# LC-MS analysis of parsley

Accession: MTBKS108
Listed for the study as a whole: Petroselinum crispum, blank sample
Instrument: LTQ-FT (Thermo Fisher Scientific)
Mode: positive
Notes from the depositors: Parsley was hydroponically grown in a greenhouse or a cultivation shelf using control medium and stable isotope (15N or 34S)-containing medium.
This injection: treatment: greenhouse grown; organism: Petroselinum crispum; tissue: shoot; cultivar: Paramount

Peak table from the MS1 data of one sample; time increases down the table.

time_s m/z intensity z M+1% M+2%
3744 309.1330 3.6e4 1 19 -
3753 1112.1210 3.0e4 - - -
3757 1112.5317 3.5e4 1 65 19
3760 556.7690 3.3e4 2 57 -
3762 183.0856 3.9e4 - - -
3762 1112.3712 2.8e4 - - -
3766 244.1907 7.2e4 1 14 -
3802 1327.0444 3.0e4 - - -
3806 1034.5096 8.7e4 1 53 18
3808 271.0599 5.7e4 1 17 -
3816 316.2844 2.6e4 1 16 -
3841 797.2642 9.8e4 1 45 13
3843 183.0861 4.5e4 - - -
3850 912.4514 3.9e4 1 39 9
3859 1004.4984 1.3e5 1 50 13
3861 183.0859 4.5e4 1 8 -
3864 705.1810 3.8e4 1 42 -
3868 1116.5514 3.0e4 1 60 14
3916 885.4406 3.3e4 1 45 14
3936 666.3688 1.1e5 1 33 7
3936 649.3422 5.8e4 1 30 6
3967 927.4508 3.8e4 1 45 13
3985 318.3000 7.2e4 1 18 -
3991 1016.4980 7.0e4 1 55 16
4011 183.0865 3.7e4 1 14 -
4031 928.4823 3.8e4 1 51 12
4040 955.4465 3.7e4 1 48 15
4062 634.3152 5.5e4 1 34 6
4071 841.4501 3.5e4 1 46 -
4091 666.3905 2.8e4 1 28 -
4093 622.3643 3.5e4 1 27 -
4093 578.3382 3.3e4 1 19 -
4096 490.2858 6.8e4 1 20 6
4096 534.3120 3.4e4 1 21 -
4098 446.2596 8.2e4 1 17 7
4100 183.0865 4.2e4 - - -
4109 402.2334 3.3e4 1 17 -
4109 328.2843 3.0e4 1 10 -
4111 183.0863 5.0e4 1 8 -
4124 1002.0356 3.4e4 2 70 -
4126 1001.7848 3.6e4 2 110 -
4126 1335.0432 3.0e4 3 249 -
4136 583.2547 2.9e4 1 37 -
4163 954.4988 5.9e4 1 56 14
4205 634.3151 7.2e4 1 30 6
4207 632.3636 2.8e4 1 33 -
4214 1092.3151 5.2e4 1 21 -
4214 1092.8172 2.7e4 - - -
4219 1092.0646 3.9e4 2 102 -
4219 228.1952 3.3e4 1 19 -
4234 228.1957 1.3e5 1 15 -
4240 954.4984 4.7e4 1 55 18
4287 583.2544 5.3e4 1 38 -
4299 217.0493 2.9e4 - - -
4314 218.0518 3.6e4 - - -
4316 581.5925 2.7e4 - - -
4322 217.0469 3.3e4 - - -
4327 659.3630 7.8e4 1 41 7
4327 497.3104 5.5e4 1 29 -
4327 353.2683 5.0e4 1 26 -
4327 515.3209 3.0e4 1 32 -
4358 183.0863 4.6e4 1 9 -
4375 425.1358 5.9e4 - - -
4381 209.0808 3.0e4 - - -
4387 615.4037 5.1e4 1 38 9
4390 266.2325 7.3e4 1 13 -
4392 249.2060 5.6e4 1 14 -
4398 491.2999 3.2e4 1 17 -
4400 325.2370 1.0e5 1 21 -
4400 487.2898 9.8e4 1 29 -
4400 990.5990 3.2e4 1 56 21
4406 509.2715 3.4e4 1 25 -
4408 649.9876 4.0e4 - - -
4408 525.2457 3.4e4 1 44 -
4408 526.1795 2.8e4 - - -
4410 694.4001 7.4e4 1 37 14
4410 581.5564 3.7e4 - - -
4410 526.1725 3.3e4 - - -
4410 526.1653 3.0e4 - - -
4410 581.5477 2.9e4 - - -
4410 736.6351 2.8e4 - - -
4410 613.8638 2.7e4 - - -
4412 690.6176 4.8e4 - - -
4412 677.3737 4.3e4 1 35 -
4412 253.0795 4.1e4 - - -
4414 843.0979 7.5e4 - - -
4414 962.2476 6.7e4 - - -
4414 562.9517 6.7e4 - - -
4414 964.8253 6.4e4 - - -
4414 581.5780 6.3e4 - - -
4414 614.7389 6.1e4 - - -
4414 561.1973 5.8e4 - - -
4414 649.9979 5.7e4 - - -
4414 581.5674 5.7e4 - - -
4414 959.6840 5.6e4 - - -
4414 750.2042 5.3e4 - - -
4414 526.1900 5.2e4 - - -
4414 526.1832 5.2e4 - - -
4414 1120.6175 5.1e4 - - -
4414 748.6449 5.0e4 - - -
4414 613.8875 4.8e4 - - -
4414 612.6476 4.8e4 - - -
4414 736.6611 4.6e4 - - -
4414 747.0922 4.3e4 - - -
4414 967.4167 4.3e4 - - -
4414 563.8328 4.2e4 - - -
4414 560.3244 4.1e4 - - -
4414 1127.6341 4.0e4 - - -
4414 480.4291 4.0e4 - - -
4414 673.2231 3.7e4 - - -
4414 1122.3634 3.6e4 - - -
4414 552.5000 3.5e4 - - -
4414 677.0196 3.4e4 - - -
4414 1125.8725 3.4e4 - - -
4414 613.8765 3.1e4 - - -
4414 482.1013 3.0e4 - - -
4414 552.4896 3.0e4 - - -
4414 517.3473 2.9e4 - - -
4414 481.1353 2.9e4 - - -
4414 920.8135 2.9e4 - - -
4414 441.9985 2.9e4 - - -
4414 518.4644 2.8e4 - - -
4414 483.0712 2.7e4 - - -
4414 847.0637 2.6e4 - - -
4416 650.0078 5.9e4 - - -
4416 526.1973 5.7e4 - - -
4416 581.5873 5.7e4 - - -
4416 517.7191 5.4e4 - - -
4416 613.8972 4.1e4 - - -
4416 690.6301 3.8e4 - - -
4416 480.4423 3.7e4 - - -
4416 1124.1150 3.7e4 - - -
4416 841.1290 3.3e4 - - -
4416 552.5097 3.3e4 - - -
4416 675.7494 3.0e4 - - -
4416 1348.9219 2.7e4 - - -
4416 519.2118 2.6e4 2 84 -
4418 253.0795 5.2e4 - - -
4420 650.1762 3.3e4 2 42 -
4420 850.0149 3.3e4 - - -
4420 674.4837 3.0e4 - - -
4420 1004.5578 2.9e4 - - -
4422 183.0862 4.7e4 - - -
4422 526.2021 4.6e4 - - -
4422 736.6718 4.1e4 - - -
4422 581.6075 3.7e4 - - -
4422 526.2143 3.6e4 - - -
4424 581.5947 5.5e4 - - -
4424 650.0175 5.4e4 - - -
4424 255.0905 4.5e4 - - -
4424 613.9064 4.0e4 - - -
4424 480.4501 3.5e4 - - -
4424 736.6838 3.5e4 - - -
4424 1105.0071 3.4e4 - - -
4424 552.5166 3.3e4 - - -
4424 690.6414 3.3e4 - - -
4424 812.4835 2.9e4 1 52 -
4426 511.2586 3.5e4 - - -
4426 650.0269 3.1e4 - - -
4428 476.2768 4.1e4 1 29 -
4430 581.6005 4.2e4 - - -
4430 480.4546 3.1e4 - - -
4432 259.1804 3.3e4 - - -
4436 768.4583 8.1e4 1 38 -
4453 277.1796 4.1e4 1 18 -
4469 504.3164 7.0e4 1 23 -
4486 183.0862 4.7e4 - - -
4488 601.3433 3.1e4 1 29 -
4496 476.2767 1.3e5 1 23 -
4507 557.3168 3.1e4 1 25 -
4514 183.0863 4.3e4 1 8 -
4520 549.3295 4.2e4 - - -
4522 518.3238 6.6e4 1 29 -
4530 513.2907 4.0e4 1 22 -
4530 549.3245 2.8e4 - - -
4534 183.0863 5.1e4 - - -
4538 581.6228 2.8e4 - - -
4538 526.2312 2.6e4 - - -
4538 650.0481 2.6e4 - - -
4540 334.1283 4.1e4 1 21 -
4540 603.1860 3.0e4 1 42 -
4543 526.2402 5.5e4 - - -
4543 480.4809 3.9e4 - - -
4543 736.7223 3.7e4 - - -
4543 1381.3133 3.5e4 - - -
4545 287.0832 7.4e4 1 28 -
4547 477.6060 8.1e4 2 46 -
4547 592.1485 5.9e4 2 67 -
4547 469.2642 3.8e4 - - -
4549 581.5855 5.7e4 - - -
4549 650.0072 5.1e4 - - -
4549 526.1987 4.7e4 - - -
4549 613.8950 3.6e4 - - -
4549 1104.9861 3.2e4 - - -
4549 552.5077 3.2e4 - - -
4551 600.1348 9.2e4 2 74 -
4551 660.3950 8.5e4 - - -
4551 735.1905 7.9e4 2 91 -
4551 581.6090 6.4e4 - - -
4551 183.0860 5.8e4 - - -
4551 843.0981 5.5e4 - - -
4551 613.9212 5.0e4 - - -
4551 525.2311 5.0e4 - - -
4551 962.2462 5.0e4 - - -
4551 562.9524 4.9e4 - - -
4551 959.6802 4.8e4 - - -
4551 509.2569 4.6e4 - - -
4551 614.7404 4.5e4 - - -
4551 561.1965 4.4e4 - - -
4551 750.2050 4.1e4 - - -
4551 612.6471 4.1e4 - - -
4551 967.4204 3.9e4 - - -
4551 748.6443 3.6e4 - - -
4551 552.5302 3.5e4 - - -
4551 560.3226 3.4e4 - - -
4551 1105.0312 3.3e4 - - -
4551 563.8345 3.1e4 - - -
4551 328.1177 3.1e4 1 22 -
4551 850.0340 3.0e4 - - -
4551 304.1176 2.9e4 - - -
4552 650.0333 5.8e4 - - -
4552 469.2645 5.8e4 - - -
4552 964.8266 4.9e4 - - -
4552 517.7180 4.2e4 - - -
4552 480.4640 3.8e4 - - -
4552 690.6593 3.5e4 - - -
4552 747.0899 3.4e4 - - -
4552 622.6335 3.3e4 2 77 -
4552 526.2128 3.2e4 - - -
4552 1127.6375 3.0e4 - - -
4552 673.2221 2.9e4 - - -
4552 841.1272 2.7e4 - - -
4552 675.7506 2.7e4 - - -
4552 674.4840 2.6e4 - - -
4554 526.2208 5.7e4 - - -
4554 1120.6142 3.8e4 - - -
4554 220.1687 3.5e4 - - -
4554 1124.1151 3.3e4 - - -
4554 677.0221 2.9e4 - - -
4554 1122.3617 2.9e4 - - -
4554 505.2995 2.7e4 - - -
4554 665.3504 2.7e4 - - -
4556 535.1960 1.2e5 1 36 -
4556 581.5950 5.2e4 - - -
4556 253.0858 5.0e4 - - -
4556 526.2057 4.8e4 - - -
4556 650.0171 4.7e4 - - -
4556 517.1856 4.2e4 1 30 -
4556 613.9052 3.6e4 - - -
4556 736.6809 3.4e4 - - -
4556 690.6402 3.2e4 - - -
4556 552.5143 3.0e4 - - -
4556 850.0144 2.9e4 - - -
4558 220.1693 8.1e4 1 16 -
4558 480.4499 2.9e4 - - -
4558 661.3984 2.8e4 - - -
4558 751.2349 2.7e4 - - -
4560 183.0862 4.2e4 - - -
4560 649.9970 3.7e4 - - -
4562 581.5750 4.1e4 - - -
4562 526.1886 4.1e4 - - -
4562 736.6578 2.8e4 - - -
4562 480.4345 2.8e4 - - -
4562 613.8846 2.7e4 - - -
4562 690.6179 2.6e4 - - -
4564 649.9920 3.7e4 - - -
4566 607.3473 4.2e4 1 44 -
4566 581.5889 3.3e4 - - -
4570 835.4574 5.3e4 1 40 13
4572 625.3577 2.8e4 - - -
4576 461.2743 2.8e4 1 21 17
4578 425.2383 3.9e4 1 26 -
4582 679.3892 7.0e4 1 39 12
4582 183.0862 4.4e4 - - -
4584 696.4158 1.3e5 1 34 7
4590 526.2110 2.6e4 - - -
4594 581.5893 3.7e4 - - -
4594 526.2005 3.3e4 - - -
4594 650.0080 3.0e4 - - -
4596 183.0856 4.2e4 - - -
4596 261.1959 3.2e4 1 23 -
4598 220.1666 4.5e4 1 9 8
4598 650.0311 3.0e4 - - -
4598 526.2189 2.9e4 - - -
4602 581.6248 3.6e4 - - -
4602 650.0448 3.1e4 - - -
4602 526.2330 3.0e4 - - -
4604 581.6373 2.7e4 - - -
4606 381.2121 2.9e4 - - -
4611 581.6181 2.6e4 - - -
4628 183.0859 5.0e4 - - -
4630 183.0865 3.6e4 - - -
4637 186.1852 3.8e4 1 11 -
4642 489.2843 5.4e4 1 28 -
4645 372.2229 7.5e4 1 15 7
4645 355.1965 3.6e4 1 15 -
4647 1102.5674 1.2e5 2 109 -
4647 1103.3199 1.1e5 1 7 -
4649 1102.3168 5.3e4 - - -
4652 599.4092 5.9e4 1 37 12
4669 183.0863 4.5e4 - - -
4673 696.4156 3.3e4 1 40 -
4675 209.1171 7.7e4 - - -
4677 273.1959 9.9e4 1 16 -
4679 506.3319 6.8e4 1 33 -
4679 210.1204 3.7e4 - - -
4681 489.3053 2.9e4 1 25 -
4683 471.2947 3.2e4 1 35 -
4687 251.1469 5.3e4 1 9 -
4689 581.5618 3.1e4 - - -
4689 526.1752 3.0e4 - - -
4689 649.9757 2.9e4 - - -
4691 581.5696 4.5e4 - - -
4691 526.1829 4.3e4 - - -
4691 613.8793 3.3e4 - - -
4691 1381.1694 3.2e4 - - -
4691 1104.9518 2.6e4 - - -
4693 210.1198 6.6e4 1 10 -
4693 649.9873 4.1e4 - - -
4693 480.4301 3.3e4 - - -
4693 690.6090 2.8e4 - - -
4695 194.0939 1.2e5 1 16 -
4695 581.5889 4.7e4 - - -
4695 562.9531 4.1e4 - - -
4695 964.8281 3.9e4 - - -
4695 962.2457 3.9e4 - - -
4695 959.6771 3.8e4 - - -
4695 613.9032 3.6e4 - - -
4695 561.1957 3.4e4 - - -
4695 612.6467 3.3e4 - - -
4695 736.6766 3.3e4 - - -
4695 748.6436 3.2e4 - - -
4695 480.4444 3.1e4 - - -
4695 1381.2255 2.9e4 - - -
4695 967.4241 2.9e4 - - -
4695 747.0879 2.9e4 - - -
4695 1122.3603 2.8e4 - - -
4695 560.3210 2.7e4 - - -
4697 843.0979 4.7e4 - - -
4697 526.2030 4.4e4 - - -
4697 650.0110 4.4e4 - - -
4697 614.7418 4.3e4 - - -
4697 750.2059 3.8e4 - - -
4697 517.7170 3.8e4 - - -
4697 613.8974 3.7e4 - - -
4697 552.5106 3.2e4 - - -
4697 1127.6408 2.8e4 - - -
4697 1104.9961 2.8e4 - - -
4699 209.1149 4.3e4 - - -
4699 581.5790 3.9e4 - - -
4699 1120.6110 3.4e4 - - -
4699 1124.1150 2.7e4 - - -
4701 690.6199 2.6e4 - - -
4705 183.0858 4.6e4 - - -
4705 526.1910 3.5e4 - - -
4705 649.9968 3.3e4 - - -
4709 194.0937 1.0e5 - - -
4709 251.1473 4.1e4 - - -
4709 581.5945 3.9e4 - - -
4709 183.0856 3.2e4 1 14 -
4709 526.2079 3.1e4 - - -
4721 342.2141 3.0e4 1 15 -
4731 739.4179 6.7e4 1 50 13
4731 357.2058 4.9e4 1 22 14
4731 734.4624 3.7e4 1 43 10
4731 397.1774 3.3e4 1 29 -
4734 381.2035 6.1e4 1 26 -
4744 342.2143 2.8e4 - - -
4753 374.3625 2.8e4 1 28 -
4770 331.2842 3.6e4 1 23 -
4770 493.3367 3.4e4 1 29 -
4772 637.3792 6.9e4 1 33 8
4776 1132.6751 3.3e4 1 59 19
4780 955.5785 3.8e4 1 49 16
4804 872.4627 3.2e4 1 46 17
4812 234.1851 2.8e4 - - -
4823 235.1880 3.8e4 - - -
4833 467.3628 8.9e4 1 34 6
4854 583.4141 6.4e4 1 47 9
4856 183.0863 4.6e4 1 10 -
4858 482.3238 3.0e4 1 22 -
4860 353.2683 4.7e4 - - -
4869 497.3105 1.3e5 1 23 -
4869 353.2684 8.1e4 1 22 -
4869 515.3211 5.1e4 1 29 5
4873 327.2316 4.1e4 1 22 -
4879 432.2261 3.8e4 1 13 11
4881 655.3896 3.3e4 1 48 11
4883 672.4158 8.9e4 1 31 8
4888 476.2521 1.1e5 1 16 9
4913 454.2928 3.3e4 1 20 -
4919 1039.6733 6.2e4 1 57 16
4937 193.0858 3.6e4 1 16 -
4937 204.1011 3.4e4 - - -
4937 581.5890 2.7e4 - - -
4940 532.3475 4.0e4 1 27 -
4944 517.1853 8.6e4 1 38 7
4944 204.1018 5.6e4 1 15 -
4944 784.4293 5.5e4 - - -
4944 651.1551 4.8e4 - - -
